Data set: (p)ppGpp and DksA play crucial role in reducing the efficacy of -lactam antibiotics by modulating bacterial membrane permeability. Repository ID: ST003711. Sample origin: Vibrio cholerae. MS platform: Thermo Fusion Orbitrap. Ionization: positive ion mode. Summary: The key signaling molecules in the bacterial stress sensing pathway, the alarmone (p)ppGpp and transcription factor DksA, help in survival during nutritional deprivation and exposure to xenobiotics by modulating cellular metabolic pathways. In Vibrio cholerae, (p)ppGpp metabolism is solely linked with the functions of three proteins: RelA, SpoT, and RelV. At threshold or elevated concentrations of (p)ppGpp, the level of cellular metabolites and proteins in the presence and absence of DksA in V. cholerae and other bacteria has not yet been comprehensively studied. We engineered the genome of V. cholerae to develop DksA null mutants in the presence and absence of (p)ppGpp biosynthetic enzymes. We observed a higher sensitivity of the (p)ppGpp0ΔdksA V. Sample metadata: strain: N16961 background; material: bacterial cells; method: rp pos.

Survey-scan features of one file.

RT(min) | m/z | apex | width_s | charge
3.59 | 267.2320 | 5.6e3 | 58 | -
3.59 | 142.1672 | 5.4e3 | 85 | -
3.59 | 158.1257 | 4.5e3 | 14 | -
3.62 | 290.0860 | 3.1e4 | 7 | -
3.62 | 115.0384 | 7.4e3 | 12 | -
3.62 | 207.2107 | 5.3e3 | 23 | -
3.62 | 143.0816 | 4.8e3 | 37 | -
3.62 | 81.0530 | 4.5e3 | 32 | -
3.62 | 184.9855 | 4.3e3 | 11 | -
3.62 | 136.1203 | 4.3e3 | 20 | -
3.65 | 680.1102 | 1.4e4 | 27 | -
3.65 | 666.2830 | 1.0e4 | 9 | -
3.65 | 270.2509 | 5.0e3 | 20 | -
3.65 | 166.0944 | 4.1e3 | 14 | -
3.65 | 257.2111 | 3.7e3 | 11 | -
3.68 | 535.1883 | 2.0e4 | 7 | -
3.68 | 453.2143 | 1.4e4 | 9 | -
3.68 | 256.0792 | 1.1e4 | 21 | -
3.68 | 317.1821 | 8.2e3 | 7 | -
3.68 | 449.1215 | 6.7e3 | 57 | -
3.68 | 243.2319 | 6.5e3 | 149 | -
3.68 | 181.0711 | 5.9e3 | 32 | -
3.68 | 102.1278 | 5.3e3 | 14 | -
3.68 | 159.1128 | 4.7e3 | 16 | -
3.68 | 225.1486 | 4.4e3 | 25 | -
3.68 | 236.2090 | 4.1e3 | 21 | -
3.70 | 346.0548 | 6.5e3 | 20 | -
3.70 | 702.0922 | 6.0e3 | 23 | -
3.70 | 187.1693 | 5.6e3 | 154 | -
3.70 | 302.1348 | 5.4e3 | 7 | -
3.70 | 181.0851 | 3.4e3 | 16 | -
3.73 | 183.1015 | 9.8e3 | 23 | -
3.73 | 171.1016 | 9.2e3 | 262 | -
3.73 | 195.1380 | 7.0e3 | 154 | -
3.73 | 285.2425 | 5.6e3 | 21 | -
3.73 | 141.0547 | 4.0e3 | 27 | -
3.76 | 141.0910 | 1.6e4 | 32 | -
3.76 | 72.0446 | 1.3e4 | 323 | -
3.76 | 297.2788 | 4.5e3 | 16 | -
3.76 | 280.0968 | 4.2e3 | 12 | -
3.79 | 301.1687 | 3.0e4 | 161 | -
3.79 | 120.9808 | 1.8e4 | 14 | -
3.79 | 318.1662 | 1.5e4 | 9 | -
3.79 | 323.0988 | 9.2e3 | 9 | -
3.79 | 115.0387 | 8.7e3 | 32 | -
3.79 | 205.1224 | 7.2e3 | 205 | -
3.79 | 229.1799 | 6.0e3 | 99 | -
3.79 | 164.9784 | 5.6e3 | 43 | -
3.79 | 250.2014 | 5.4e3 | 11 | -
3.79 | 136.0758 | 5.3e3 | 25 | -
3.79 | 150.0059 | 4.7e3 | 25 | -
3.82 | 276.1556 | 7.0e3 | 11 | -
3.82 | 166.9864 | 4.5e3 | 9 | -
3.85 | 272.2303 | 5.7e3 | 16 | -
3.85 | 172.1414 | 4.3e3 | 14 | -
3.88 | 369.0129 | 4.0e4 | 7 | -
3.88 | 153.0537 | 3.8e4 | 7 | -
3.88 | 329.1569 | 3.7e4 | 7 | -
3.88 | 400.0312 | 3.4e4 | 7 | -
3.88 | 385.0570 | 3.0e4 | 5 | -
3.88 | 314.1459 | 2.4e4 | 7 | -
3.88 | 368.0514 | 1.1e4 | 9 | -
3.88 | 201.1121 | 5.2e3 | 55 | -
3.91 | 431.1605 | 1.1e4 | 7 | -
3.91 | 137.0294 | 7.0e3 | 14 | -
3.94 | 290.1710 | 3.2e4 | 7 | -
3.94 | 527.1426 | 1.1e4 | 21 | -
3.94 | 520.1392 | 6.0e3 | 135 | -
3.97 | 526.6411 | 3.5e4 | 11 | -
3.97 | 361.2082 | 2.9e4 | 7 | -
3.97 | 180.1020 | 7.3e3 | 25 | -
4.00 | 387.1223 | 1.8e4 | 9 | -
4.00 | 404.1269 | 1.1e4 | 197 | -
4.00 | 476.1877 | 8.7e3 | 18 | -
4.00 | 322.9928 | 8.1e3 | 12 | -
4.00 | 152.9693 | 5.6e3 | 35 | -
4.00 | 241.1799 | 4.6e3 | 7 | -
4.03 | 902.1721 | 2.3e4 | 14 | 1
4.03 | 260.1606 | 2.1e4 | 7 | -
4.03 | 924.1540 | 9.9e3 | 16 | -
4.03 | 195.1380 | 7.5e3 | 18 | -
4.03 | 346.0550 | 6.3e3 | 7 | -
4.03 | 163.0390 | 5.4e3 | 27 | -
4.03 | 159.1128 | 5.0e3 | 14 | -
4.06 | 605.6757 | 1.7e4 | 16 | -
4.06 | 276.1190 | 1.7e4 | 16 | -
4.06 | 341.0036 | 5.6e3 | 12 | -
4.06 | 211.1330 | 5.5e3 | 23 | -
4.06 | 316.1333 | 4.5e3 | 12 | -
4.06 | 442.3012 | 4.1e3 | 20 | -
4.06 | 113.0234 | 4.0e3 | 14 | -
4.09 | 316.1868 | 2.5e4 | 5 | -
4.09 | 173.0785 | 2.0e4 | 7 | -
4.09 | 151.0965 | 1.1e4 | 264 | -
4.09 | 183.1014 | 1.0e4 | 39 | -
4.09 | 198.0373 | 8.5e3 | 21 | -
4.09 | 100.1122 | 8.1e3 | 46 | -
4.09 | 328.1504 | 6.9e3 | 9 | -
4.09 | 455.4073 | 5.6e3 | 20 | -
4.09 | 152.0166 | 4.6e3 | 21 | -
4.12 | 259.0925 | 3.3e4 | 7 | -
4.12 | 125.1326 | 6.2e3 | 21 | -
4.12 | 203.1067 | 5.6e3 | 12 | -
4.12 | 173.9848 | 5.6e3 | 23 | -
4.12 | 154.9557 | 5.2e3 | 23 | -
4.15 | 737.3202 | 2.5e4 | 5 | -
4.15 | 189.1234 | 2.1e4 | 14 | -
4.15 | 195.1231 | 2.0e4 | 12 | -
4.15 | 127.0503 | 1.9e4 | 9 | -
4.15 | 147.0139 | 1.2e4 | 193 | -
4.15 | 259.2268 | 6.8e3 | 149 | -
4.15 | 238.0789 | 6.5e3 | 27 | -
4.15 | 239.0951 | 6.1e3 | 12 | -
4.15 | 172.1414 | 5.7e3 | 9 | -
4.15 | 80.9480 | 4.7e3 | 9 | -
4.15 | 207.1592 | 4.6e3 | 14 | -
4.15 | 189.1122 | 4.5e3 | 18 | -
4.18 | 120.9809 | 1.6e4 | 32 | -
4.18 | 393.0833 | 9.8e3 | 270 | -
4.18 | 175.9853 | 8.2e3 | 165 | -
4.18 | 305.2687 | 7.6e3 | 202 | -
4.18 | 241.9540 | 7.5e3 | 172 | -
4.18 | 357.0670 | 5.9e3 | 25 | -
4.18 | 223.0966 | 4.3e3 | 7 | -
4.21 | 318.1660 | 3.6e4 | 7 | -
4.21 | 464.0814 | 2.3e4 | 9 | -
4.21 | 248.9674 | 7.2e3 | 20 | -
4.21 | 107.9669 | 6.5e3 | 20 | -
4.21 | 269.0745 | 5.0e3 | 12 | -
4.21 | 136.1050 | 4.8e3 | 9 | -
4.21 | 181.0020 | 4.3e3 | 25 | -
4.24 | 222.1125 | 8.5e3 | 20 | -
4.24 | 224.0779 | 6.8e3 | 28 | -
4.24 | 378.1021 | 6.7e3 | 21 | -
4.27 | 227.0639 | 1.3e4 | 18 | -
4.27 | 313.2141 | 4.9e3 | 18 | -
4.27 | 117.0547 | 4.5e3 | 16 | -
4.29 | 375.2240 | 2.7e4 | 9 | -
4.29 | 793.2734 | 1.8e4 | 12 | -
4.29 | 444.0673 | 1.7e4 | 7 | -
4.29 | 375.1876 | 1.4e4 | 14 | -
4.29 | 177.1638 | 1.3e4 | 307 | -
4.29 | 164.9797 | 9.3e3 | 46 | -
4.29 | 205.0819 | 8.9e3 | 21 | -
4.29 | 165.1274 | 7.3e3 | 39 | -
4.29 | 332.2797 | 6.3e3 | 25 | -
4.32 | 244.1115 | 3.9e4 | 7 | -
4.32 | 345.2133 | 3.3e4 | 11 | -
4.32 | 208.1332 | 1.6e4 | 18 | -
4.32 | 115.0503 | 5.1e3 | 16 | -
4.32 | 83.0493 | 4.2e3 | 7 | -
4.35 | 627.6431 | 3.4e4 | 7 | 2
4.35 | 635.6278 | 3.0e4 | 7 | 2
4.35 | 630.6515 | 2.7e4 | 12 | 2
4.35 | 635.1251 | 1.8e4 | 7 | -
4.35 | 620.6484 | 1.8e4 | 11 | 2
4.35 | 641.6420 | 1.6e4 | 7 | -
4.35 | 646.6192 | 1.0e4 | 11 | -
4.35 | 357.2498 | 8.3e3 | 16 | -
4.38 | 138.0550 | 2.1e4 | 12 | -
4.38 | 405.1980 | 1.4e4 | 11 | -
4.38 | 192.1383 | 9.3e3 | 21 | -
4.41 | 317.6741 | 1.9e4 | 5 | -
4.41 | 115.0386 | 7.0e3 | 46 | -
4.44 | 144.0656 | 3.0e4 | 64 | -
4.44 | 127.0503 | 2.4e4 | 14 | -
4.44 | 150.1125 | 5.6e3 | 30 | -
4.44 | 344.1452 | 5.0e3 | 9 | -
4.47 | 215.1390 | 2.6e4 | 16 | -
4.47 | 299.1264 | 6.8e3 | 131 | -
4.47 | 141.0659 | 5.9e3 | 50 | -
4.50 | 348.1766 | 2.0e4 | 11 | -
4.50 | 586.1881 | 1.4e4 | 9 | -
4.50 | 100.0758 | 1.3e4 | 53 | -
4.50 | 190.0710 | 8.4e3 | 30 | -
4.50 | 277.2486 | 5.0e3 | 14 | -
4.50 | 226.1591 | 5.0e3 | 16 | -
4.53 | 212.0530 | 2.7e4 | 14 | -
4.53 | 149.0598 | 1.9e4 | 7 | -
4.53 | 357.0669 | 6.9e3 | 14 | -
4.53 | 143.9591 | 4.7e3 | 14 | -
4.56 | 762.2690 | 2.4e4 | 7 | -
4.56 | 403.2301 | 1.7e4 | 11 | -
4.56 | 768.1229 | 9.2e3 | 14 | -
4.56 | 146.9740 | 6.6e3 | 44 | -
4.56 | 281.0513 | 5.3e3 | 21 | -
4.59 | 286.1762 | 1.4e4 | 9 | -
4.59 | 419.2137 | 9.9e3 | 9 | -
4.59 | 359.2291 | 9.0e3 | 7 | -
4.59 | 241.1799 | 5.7e3 | 64 | -
4.59 | 374.1029 | 5.4e3 | 12 | -
4.59 | 111.0554 | 4.1e3 | 14 | -
4.62 | 223.0965 | 5.1e3 | 16 | -
4.62 | 131.9614 | 4.7e3 | 48 | -
4.62 | 129.0660 | 4.6e3 | 20 | -
4.65 | 165.0910 | 1.9e4 | 20 | -
4.65 | 302.1715 | 1.5e4 | 9 | -
4.65 | 129.0545 | 8.4e3 | 35 | -
4.65 | 361.2082 | 6.7e3 | 16 | -
4.65 | 173.0791 | 5.8e3 | 53 | -
4.68 | 290.1711 | 2.4e4 | 9 | -
4.68 | 345.2133 | 2.1e4 | 11 | -
4.68 | 317.1820 | 1.7e4 | 11 | -
4.71 | 139.0182 | 2.0e4 | 411 | -
4.71 | 141.0910 | 1.4e4 | 12 | -
4.71 | 265.2527 | 7.4e3 | 234 | -
4.71 | 113.0190 | 5.0e3 | 11 | -
4.74 | 178.9638 | 1.3e4 | 199 | -
4.74 | 389.2032 | 9.8e3 | 20 | -
4.74 | 208.1777 | 5.9e3 | 80 | -
4.74 | 81.0530 | 5.3e3 | 18 | -
4.74 | 299.2946 | 4.8e3 | 44 | -
4.74 | 163.1482 | 4.7e3 | 11 | -
4.77 | 246.1449 | 3.4e4 | 11 | -
4.77 | 332.1817 | 1.7e4 | 7 | -
4.77 | 131.0704 | 8.3e3 | 139 | -
4.77 | 183.1011 | 8.2e3 | 14 | -
4.77 | 280.0969 | 4.2e3 | 9 | -
4.80 | 504.2666 | 2.9e4 | 5 | -
4.80 | 362.1382 | 2.0e4 | 9 | -
4.80 | 537.0991 | 1.9e4 | 18 | -
4.80 | 679.2209 | 1.5e4 | 5 | -
4.80 | 115.0390 | 9.5e3 | 27 | -
4.80 | 197.1153 | 6.3e3 | 21 | -
4.80 | 248.9674 | 6.0e3 | 57 | -
4.80 | 161.0961 | 5.6e3 | 84 | -
4.80 | 213.2213 | 5.4e3 | 18 | -
4.83 | 167.0131 | 4.0e4 | 245 | -
4.83 | 187.0713 | 3.1e4 | 21 | -
4.83 | 181.9872 | 2.2e4 | 257 | -
4.83 | 400.1465 | 1.5e4 | 11 | -
4.83 | 218.2196 | 5.3e3 | 34 | -
4.86 | 271.0327 | 3.2e4 | 20 | -
4.86 | 243.1341 | 1.4e4 | 7 | -
4.86 | 165.1274 | 7.4e3 | 94 | -
4.86 | 278.1347 | 6.8e3 | 16 | -
4.86 | 189.1122 | 5.5e3 | 12 | -
4.86 | 237.1852 | 5.2e3 | 34 | -
4.89 | 195.1228 | 2.3e4 | 11 | -
4.89 | 141.0910 | 1.9e4 | 34 | -
4.89 | 183.1014 | 9.1e3 | 14 | -
4.89 | 317.0293 | 6.9e3 | 18 | -
4.89 | 297.1058 | 5.3e3 | 7 | -
4.89 | 137.0296 | 5.3e3 | 37 | -
4.89 | 125.1326 | 4.7e3 | 48 | -
4.92 | 217.1046 | 3.2e4 | 7 | -
4.92 | 304.1868 | 2.3e4 | 20 | -
4.92 | 286.1762 | 1.4e4 | 7 | -
4.92 | 348.1595 | 1.2e4 | 55 | -
4.92 | 275.1238 | 6.9e3 | 11 | -
4.92 | 187.0965 | 6.4e3 | 73 | -
4.92 | 145.0860 | 5.7e3 | 37 | -
4.92 | 159.1128 | 5.2e3 | 28 | -
4.92 | 139.0503 | 5.0e3 | 12 | -
4.95 | 334.1974 | 2.0e4 | 11 | -
4.95 | 123.0442 | 1.4e4 | 9 | -
4.95 | 233.0591 | 1.3e4 | 7 | -
4.95 | 141.0547 | 6.8e3 | 27 | -
4.95 | 164.1363 | 4.9e3 | 23 | -
4.97 | 359.2290 | 2.0e4 | 5 | -
4.97 | 295.0901 | 9.8e3 | 7 | -
4.97 | 331.1977 | 9.6e3 | 11 | -
4.97 | 128.1071 | 7.2e3 | 62 | -
4.97 | 158.0813 | 6.0e3 | 34 | -
4.97 | 211.1329 | 5.7e3 | 32 | -
4.97 | 116.0166 | 5.5e3 | 34 | -
4.97 | 95.0605 | 4.5e3 | 12 | -
5.00 | 247.1289 | 3.9e4 | 7 | -
5.00 | 456.0462 | 1.9e4 | 9 | -
5.00 | 273.1082 | 8.9e3 | 7 | -
5.00 | 128.0707 | 8.0e3 | 268 | -
5.00 | 203.1278 | 6.8e3 | 110 | -
5.00 | 165.1639 | 5.4e3 | 25 | -
5.00 | 117.1023 | 5.2e3 | 12 | -
5.00 | 172.1414 | 5.0e3 | 39 | -
5.00 | 112.0758 | 5.0e3 | 34 | -
5.00 | 281.0513 | 4.8e3 | 14 | -
5.00 | 242.2196 | 4.7e3 | 21 | -
5.03 | 159.0652 | 7.2e3 | 59 | -
5.03 | 256.0792 | 6.5e3 | 50 | -
5.03 | 278.1833 | 5.1e3 | 21 | -
5.03 | 173.1536 | 4.6e3 | 27 | -
5.03 | 167.0679 | 4.0e3 | 11 | -
5.06 | 229.2162 | 5.1e3 | 14 | -
5.06 | 185.0057 | 5.1e3 | 12 | -
5.06 | 83.0493 | 4.8e3 | 11 | -
5.06 | 236.2091 | 4.7e3 | 28 | -
5.09 | 300.1918 | 3.5e4 | 12 | -
5.09 | 333.1853 | 2.8e4 | 199 | -
5.09 | 185.0421 | 8.6e3 | 28 | -
5.09 | 227.1642 | 5.7e3 | 25 | -
5.09 | 267.2320 | 5.4e3 | 16 | -
5.09 | 88.9911 | 4.9e3 | 14 | -
5.09 | 131.9505 | 3.4e3 | 18 | -
5.12 | 316.1868 | 3.5e4 | 7 | -
5.12 | 148.9757 | 3.1e4 | 7 | -
5.12 | 183.1015 | 9.4e3 | 16 | -
5.12 | 136.0758 | 5.2e3 | 30 | -
5.12 | 137.0296 | 5.0e3 | 14 | -
5.12 | 307.1124 | 4.9e3 | 20 | -
5.15 | 581.7594 | 2.0e4 | 7 | -
5.15 | 348.1404 | 6.5e3 | 7 | -
5.15 | 143.0815 | 5.0e3 | 14 | -
5.18 | 139.0503 | 5.2e3 | 12 | -
5.21 | 332.2797 | 5.9e3 | 52 | -
5.21 | 115.0386 | 5.4e3 | 16 | -
5.24 | 315.1552 | 9.9e3 | 12 | -
5.27 | 148.9758 | 3.4e4 | 16 | -
5.27 | 433.2294 | 3.3e4 | 9 | -
5.27 | 376.6160 | 2.5e4 | 5 | -
5.27 | 752.2254 | 2.5e4 | 5 | -
5.27 | 134.9587 | 6.9e3 | 21 | -
5.27 | 174.1278 | 6.5e3 | 181 | -
5.27 | 223.1330 | 6.3e3 | 14 | -
5.27 | 81.0530 | 5.5e3 | 21 | -
5.27 | 243.2319 | 5.3e3 | 48 | -
5.27 | 313.2141 | 5.2e3 | 37 | -
5.30 | 457.6787 | 1.8e4 | 7 | -
5.30 | 345.0429 | 1.0e4 | 20 | -
5.30 | 171.1016 | 8.0e3 | 29 | -
5.30 | 110.1046 | 5.8e3 | 13 | -
5.33 | 360.2129 | 2.8e4 | 5 | -
5.33 | 427.3783 | 1.5e4 | 521 | -
5.33 | 161.9814 | 1.3e4 | 241 | -
5.33 | 126.0550 | 8.0e3 | 123 | -
5.33 | 173.0805 | 6.1e3 | 11 | -
5.33 | 243.1955 | 5.8e3 | 27 | -
5.33 | 151.9746 | 5.2e3 | 48 | -
5.33 | 215.2006 | 5.1e3 | 13 | -
5.33 | 203.1066 | 5.0e3 | 21 | -
5.33 | 178.0355 | 3.8e3 | 14 | -
5.36 | 375.1868 | 1.1e4 | 11 | -
5.36 | 153.0523 | 1.0e4 | 27 | -
5.36 | 253.2527 | 6.5e3 | 179 | -
5.36 | 234.9462 | 5.2e3 | 14 | -
5.39 | 139.0754 | 2.3e4 | 16 | -
5.39 | 176.0740 | 1.3e4 | 7 | -
5.39 | 164.9799 | 6.8e3 | 18 | -
5.39 | 255.2683 | 5.8e3 | 9 | -
5.39 | 125.1326 | 5.0e3 | 37 | -
5.39 | 357.0671 | 4.9e3 | 13 | -
5.39 | 133.9595 | 4.7e3 | 21 | -
5.42 | 183.1014 | 1.0e4 | 27 | -
5.42 | 163.0605 | 9.3e3 | 287 | -
5.42 | 181.0838 | 8.6e3 | 13 | -
5.42 | 223.0966 | 5.3e3 | 32 | -
5.45 | 185.0807 | 7.2e3 | 23 | -
5.45 | 225.1482 | 4.5e3 | 16 | -
5.48 | 128.1152 | 6.0e3 | 14 | -
5.48 | 175.1115 | 5.4e3 | 29 | -
5.48 | 236.2091 | 5.1e3 | 20 | -
5.48 | 242.2196 | 4.6e3 | 11 | -
5.51 | 750.2096 | 3.0e4 | 7 | -
5.51 | 294.1449 | 1.6e4 | 9 | -
5.51 | 376.5963 | 1.0e4 | 7 | -
5.51 | 237.1851 | 5.1e3 | 14 | -
5.51 | 95.0605 | 4.3e3 | 18 | -
5.54 | 227.1754 | 3.6e4 | 7 | -
5.54 | 256.1755 | 1.3e4 | 12 | -
5.54 | 257.2112 | 5.2e3 | 16 | -
5.57 | 922.3889 | 2.1e4 | 9 | -
5.60 | 525.2600 | 3.0e4 | 5 | -
5.60 | 318.1660 | 2.1e4 | 14 | -
5.60 | 330.2024 | 1.8e4 | 12 | -
5.60 | 348.1766 | 1.8e4 | 9 | -
5.60 | 394.3470 | 6.2e3 | 37 | -
5.63 | 153.0339 | 2.7e4 | 266 | -
5.63 | 428.3818 | 4.6e3 | 9 | -
5.66 | 148.9758 | 3.5e4 | 16 | -
5.66 | 253.0253 | 2.0e4 | 9 | -
5.66 | 256.0928 | 1.4e4 | 11 | -
5.66 | 203.0163 | 9.2e3 | 186 | -
5.66 | 164.9790 | 7.8e3 | 16 | -
5.66 | 131.9615 | 6.4e3 | 60 | -
5.66 | 116.0166 | 6.2e3 | 25 | -
5.66 | 192.0326 | 5.1e3 | 12 | -
5.66 | 122.9296 | 4.8e3 | 25 | -
5.69 | 396.5440 | 3.2e4 | 11 | 2
5.69 | 332.1817 | 1.9e4 | 9 | -
5.69 | 173.0789 | 5.1e3 | 32 | -
5.69 | 193.1223 | 4.9e3 | 43 | -
5.69 | 173.0921 | 4.0e3 | 16 | -
5.72 | 237.0793 | 3.5e4 | 319 | -
5.72 | 196.0040 | 3.3e4 | 12 | -
5.72 | 171.0628 | 2.1e4 | 16 | -
5.72 | 183.1007 | 9.2e3 | 39 | -
5.72 | 259.2268 | 6.8e3 | 174 | -
5.72 | 149.0809 | 6.8e3 | 21 | -
5.72 | 119.0856 | 6.8e3 | 89 | -
5.75 | 307.6973 | 1.4e4 | 7 | -
5.75 | 145.0860 | 6.2e3 | 126 | -
5.75 | 469.0992 | 6.1e3 | 73 | -
5.75 | 134.9587 | 5.0e3 | 41 | -
5.75 | 239.0950 | 3.9e3 | 14 | -
5.78 | 362.1922 | 1.8e4 | 11 | -
5.78 | 195.1227 | 8.2e3 | 44 | -
5.78 | 159.1016 | 8.0e3 | 443 | -
5.78 | 248.9674 | 7.0e3 | 108 | -
5.78 | 164.9784 | 6.2e3 | 41 | -
5.78 | 306.2429 | 5.3e3 | 21 | -
